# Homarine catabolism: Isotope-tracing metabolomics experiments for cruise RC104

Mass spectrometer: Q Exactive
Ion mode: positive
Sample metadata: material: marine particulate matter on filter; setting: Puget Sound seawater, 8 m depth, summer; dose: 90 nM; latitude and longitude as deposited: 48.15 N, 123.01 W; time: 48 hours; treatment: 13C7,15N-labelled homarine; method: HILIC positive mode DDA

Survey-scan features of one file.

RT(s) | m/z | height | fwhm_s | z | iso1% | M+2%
1363 | 183.0326 | 8.6e3 | 37 | - | - | -
1365 | 232.1134 | 8.4e3 | 61 | - | - | -
1365 | 558.9174 | 7.7e3 | 43 | - | - | -
1366 | 436.3416 | 9.2e3 | 81 | - | - | -
1366 | 416.9777 | 9.0e3 | 42 | - | - | -
1368 | 156.9825 | 2.0e4 | 17 | - | - | -
1368 | 279.1588 | 1.2e4 | 34 | - | - | -
1368 | 130.1590 | 1.2e4 | 6 | - | - | -
1368 | 191.9570 | 8.2e3 | 16 | - | - | -
1368 | 254.9985 | 7.8e3 | 16 | - | - | -
1369 | 109.0763 | 9.2e3 | 23 | - | - | -
1369 | 438.9973 | 8.7e3 | 19 | - | - | -
1369 | 74.1012 | 8.3e3 | 16 | - | - | -
1369 | 161.9987 | 8.2e3 | 11 | - | - | -
1369 | 525.8927 | 7.8e3 | 21 | - | - | -
1370 | 171.9592 | 3.0e4 | 430 | - | - | -
1370 | 227.0180 | 2.9e4 | 413 | - | - | -
1370 | 329.9639 | 1.2e4 | 21 | - | - | -
1370 | 497.9177 | 9.1e3 | 15 | - | - | -
1370 | 73.0403 | 8.9e3 | 9 | - | - | -
1370 | 219.9706 | 8.4e3 | 37 | - | - | -
1370 | 289.9839 | 8.3e3 | 37 | - | - | -
1370 | 104.0494 | 8.2e3 | 8 | - | - | -
1372 | 301.9516 | 1.1e4 | 25 | - | - | -
1372 | 498.9145 | 1.0e4 | 34 | - | - | -
1372 | 453.9735 | 8.8e3 | 18 | - | - | -
1372 | 160.0034 | 7.9e3 | 7 | - | - | -
1373 | 241.0186 | 4.9e4 | 321 | - | - | -
1373 | 157.9793 | 3.0e4 | 42 | - | - | -
1373 | 396.9697 | 3.0e4 | 350 | - | - | -
1373 | 226.0212 | 2.6e4 | 399 | - | - | -
1373 | 142.0480 | 1.8e4 | 32 | - | - | -
1373 | 334.0891 | 1.7e4 | 26 | - | - | -
1373 | 241.0098 | 1.1e4 | 42 | - | - | -
1373 | 192.9538 | 9.5e3 | 14 | - | - | -
1373 | 186.9607 | 9.2e3 | 14 | - | - | -
1373 | 110.0603 | 8.4e3 | 56 | - | - | -
1375 | 165.0638 | 4.2e4 | 14 | - | - | -
1375 | 236.0738 | 2.1e4 | 78 | - | - | -
1375 | 142.0018 | 1.4e4 | 29 | - | - | -
1375 | 320.1090 | 1.2e4 | 42 | - | - | -
1375 | 206.9338 | 1.0e4 | 104 | - | - | -
1375 | 308.9567 | 9.7e3 | 24 | - | - | -
1375 | 331.0104 | 8.1e3 | 28 | - | - | -
1376 | 126.0413 | 5.7e4 | 489 | - | - | -
1376 | 414.9801 | 1.9e4 | 45 | - | - | -
1376 | 144.0517 | 1.9e4 | 107 | - | - | -
1376 | 201.0299 | 1.8e4 | 41 | - | - | -
1376 | 199.9959 | 1.6e4 | 124 | - | - | -
1376 | 517.8907 | 1.4e4 | 25 | - | - | -
1376 | 178.0140 | 1.3e4 | 27 | - | - | -
1376 | 202.9969 | 9.7e3 | 27 | - | - | -
1376 | 647.8834 | 8.5e3 | 37 | - | - | -
1377 | 269.0102 | 5.5e4 | 431 | - | - | -
1377 | 166.0709 | 4.0e4 | 89 | - | - | -
1377 | 130.9328 | 2.1e4 | 24 | - | - | -
1377 | 259.0203 | 2.0e4 | 30 | - | - | -
1377 | 102.5358 | 1.3e4 | 51 | - | - | -
1377 | 274.9977 | 1.1e4 | 20 | - | - | -
1377 | 158.1538 | 9.6e3 | 19 | - | - | -
1377 | 205.9908 | 8.0e3 | 18 | - | - | -
1379 | 176.0253 | 1.8e4 | 38 | - | - | -
1379 | 224.0365 | 1.2e4 | 39 | - | - | -
1379 | 165.0508 | 1.2e4 | 28 | - | - | -
1379 | 126.0349 | 1.1e4 | 38 | - | - | -
1379 | 260.9971 | 9.8e3 | 28 | - | - | -
1379 | 99.9877 | 9.0e3 | 281 | - | - | -
1379 | 502.9143 | 8.1e3 | 43 | - | - | -
1379 | 308.9900 | 7.8e3 | 40 | - | - | -
1380 | 247.9829 | 4.2e4 | 34 | - | - | -
1380 | 240.0218 | 4.1e4 | 366 | - | - | -
1380 | 203.9932 | 3.2e4 | 101 | - | - | -
1380 | 198.0092 | 2.9e4 | 37 | - | - | -
1380 | 98.9950 | 2.9e4 | 49 | - | - | -
1380 | 190.9562 | 2.6e4 | 42 | - | - | -
1380 | 160.0123 | 2.4e4 | 32 | - | - | -
1380 | 222.0571 | 1.8e4 | 12 | - | - | -
1380 | 184.0749 | 1.5e4 | 36 | - | - | -
1380 | 114.9555 | 1.5e4 | 42 | - | - | -
1380 | 166.0733 | 9.4e3 | 26 | - | - | -
1380 | 418.9515 | 8.2e3 | 23 | - | - | -
1382 | 157.0284 | 7.1e4 | 525 | - | - | -
1382 | 123.0317 | 3.7e4 | 21 | - | - | -
1382 | 101.9845 | 2.9e4 | 273 | - | - | -
1382 | 271.0077 | 2.1e4 | 31 | - | - | -
1382 | 161.0500 | 1.6e4 | 105 | - | - | -
1382 | 164.0533 | 1.4e4 | 21 | - | - | -
1382 | 269.9737 | 1.3e4 | 18 | - | - | -
1382 | 398.9672 | 1.3e4 | 41 | - | - | -
1382 | 288.9999 | 1.2e4 | 25 | - | - | -
1382 | 390.9391 | 1.0e4 | 22 | - | - | -
1382 | 72.0776 | 9.4e3 | 17 | - | - | -
1382 | 438.9976 | 9.2e3 | 8 | - | - | -
1382 | 200.0048 | 8.0e3 | 48 | - | - | -
1383 | 318.1118 | 7.1e4 | 491 | 1 | 15 | -
1383 | 120.0237 | 5.7e4 | 50 | - | - | -
1383 | 240.9980 | 4.2e4 | 404 | - | - | -
1383 | 173.9923 | 3.7e4 | 118 | - | - | -
1383 | 151.0351 | 3.3e4 | 92 | - | - | -
1383 | 159.0155 | 2.6e4 | 18 | - | - | -
1383 | 99.0407 | 2.4e4 | 46 | - | - | -
1383 | 501.9131 | 1.7e4 | 140 | - | - | -
1383 | 112.0508 | 1.3e4 | 33 | - | - | -
1383 | 83.0177 | 1.3e4 | 26 | - | - | -
1383 | 144.0428 | 1.2e4 | 30 | - | - | -
1383 | 524.8962 | 1.2e4 | 34 | - | - | -
1383 | 186.0358 | 1.1e4 | 58 | - | - | -
1383 | 216.0052 | 9.5e3 | 37 | - | - | -
1383 | 495.8830 | 8.3e3 | 8 | - | - | -
1384 | 83.0151 | 5.9e4 | 77 | - | - | -
1384 | 239.9846 | 4.2e4 | 262 | - | - | -
1384 | 140.0041 | 3.7e4 | 245 | - | - | -
1384 | 238.9878 | 3.2e4 | 265 | - | - | -
1384 | 132.9658 | 2.7e4 | 27 | - | - | -
1384 | 156.9825 | 2.0e4 | 12 | - | - | -
1384 | 102.0133 | 1.8e4 | 42 | - | - | -
1384 | 145.0276 | 1.4e4 | 32 | - | - | -
1384 | 283.9537 | 1.1e4 | 38 | - | - | -
1384 | 123.0152 | 9.3e3 | 46 | - | - | -
1384 | 309.9535 | 9.2e3 | 13 | - | - | -
1384 | 181.9942 | 9.1e3 | 31 | - | - | -
1386 | 311.9659 | 2.1e4 | 18 | - | - | -
1386 | 104.9081 | 1.1e4 | 45 | - | - | -
1386 | 172.9583 | 9.7e3 | 27 | - | - | -
1386 | 214.9711 | 9.5e3 | 19 | - | - | -
1387 | 195.9743 | 6.6e4 | 53 | - | - | -
1387 | 223.9864 | 4.2e4 | 36 | - | - | -
1387 | 236.9531 | 4.0e4 | 11 | - | - | -
1387 | 267.9761 | 3.8e4 | 48 | - | - | -
1387 | 165.0638 | 3.4e4 | 21 | - | - | -
1387 | 239.9639 | 2.7e4 | 29 | - | - | -
1387 | 140.0667 | 2.6e4 | 40 | - | - | -
1387 | 303.9587 | 2.4e4 | 8 | - | - | -
1387 | 273.1264 | 2.1e4 | 156 | - | - | -
1387 | 238.9505 | 1.9e4 | 10 | - | - | -
1387 | 237.9538 | 1.8e4 | 11 | - | - | -
1387 | 198.9618 | 1.7e4 | 20 | - | - | -
1387 | 98.9904 | 1.3e4 | 7 | - | - | -
1387 | 141.0049 | 1.2e4 | 34 | - | - | -
1387 | 123.3941 | 1.2e4 | 32 | - | - | -
1387 | 134.9988 | 1.0e4 | 13 | - | - | -
1387 | 180.9974 | 9.0e3 | 108 | - | - | -
1387 | 73.0782 | 8.0e3 | 17 | - | - | -
1389 | 219.9891 | 7.1e4 | 16 | - | - | -
1389 | 140.9970 | 6.1e4 | 81 | - | - | -
1389 | 154.9477 | 3.9e4 | 59 | - | - | -
1389 | 179.9966 | 3.7e4 | 109 | - | - | -
1389 | 222.9523 | 3.6e4 | 18 | - | - | -
1389 | 123.0489 | 3.3e4 | 48 | - | - | -
1389 | 302.9246 | 3.3e4 | 10 | - | - | -
1389 | 178.9626 | 3.2e4 | 16 | - | - | -
1389 | 261.9458 | 2.8e4 | 17 | - | - | -
1389 | 159.0076 | 2.4e4 | 41 | - | - | -
1389 | 159.0614 | 1.9e4 | 52 | - | - | -
1389 | 345.9154 | 1.6e4 | 10 | - | - | -
1389 | 144.0309 | 1.4e4 | 31 | - | - | -
1389 | 245.9683 | 1.3e4 | 15 | - | - | -
1389 | 225.9839 | 1.3e4 | 26 | - | - | -
1389 | 196.9731 | 1.2e4 | 15 | - | - | -
1389 | 202.9179 | 1.1e4 | 5 | - | - | -
1389 | 180.9602 | 9.6e3 | 10 | - | - | -
1389 | 305.9563 | 9.6e3 | 31 | - | - | -
1390 | 220.9193 | 5.0e4 | 21 | 1 | 21 | -
1390 | 184.0566 | 3.6e4 | 52 | - | - | -
1390 | 221.9866 | 2.4e4 | 15 | - | - | -
1390 | 220.9899 | 2.0e4 | 12 | - | - | -
1390 | 236.0739 | 1.7e4 | 8 | - | - | -
1390 | 328.9038 | 1.7e4 | 7 | - | - | -
1390 | 304.9221 | 1.3e4 | 7 | - | - | -
1390 | 223.9532 | 1.3e4 | 8 | - | - | -
1390 | 290.9215 | 1.3e4 | 14 | - | - | -
1390 | 115.5573 | 1.3e4 | 14 | - | - | -
1390 | 141.0064 | 1.1e4 | 48 | - | - | -
1390 | 226.0530 | 8.8e3 | 25 | - | - | -
1390 | 123.0551 | 7.7e3 | 10 | - | - | -
1391 | 260.9118 | 5.4e4 | 21 | - | - | -
1391 | 288.9240 | 3.7e4 | 17 | - | - | -
1391 | 218.9550 | 3.1e4 | 17 | - | - | -
1391 | 368.8965 | 2.8e4 | 8 | - | - | -
1391 | 303.9253 | 1.3e4 | 5 | - | - | -
1391 | 327.9174 | 1.3e4 | 11 | - | - | -
1391 | 304.9014 | 1.3e4 | 9 | - | - | -
1391 | 230.0843 | 1.1e4 | 17 | - | - | -
1391 | 219.9559 | 1.1e4 | 7 | - | - | -
1391 | 137.0500 | 1.0e4 | 17 | - | - | -
1391 | 224.9499 | 1.0e4 | 14 | - | - | -
1391 | 285.9604 | 1.0e4 | 9 | - | - | -
1391 | 333.9478 | 9.1e3 | 10 | - | - | -
1393 | 376.8775 | 3.1e4 | 25 | - | - | -
1393 | 286.9241 | 3.0e4 | 21 | - | - | -
1393 | 198.0071 | 1.8e4 | 34 | - | - | -
1393 | 436.8450 | 1.7e4 | 6 | - | - | -
1393 | 131.0815 | 1.6e4 | 54 | - | - | -
1393 | 352.8957 | 1.5e4 | 14 | - | - | -
1393 | 88.1125 | 1.1e4 | 21 | - | - | -
1394 | 416.8700 | 6.1e4 | 11 | 1 | 25 | 25
1394 | 326.8833 | 3.8e4 | 24 | - | - | -
1394 | 215.1454 | 3.3e4 | 16 | - | - | -
1394 | 482.8419 | 3.1e4 | 11 | - | - | -
1394 | 310.9059 | 2.1e4 | 21 | - | - | -
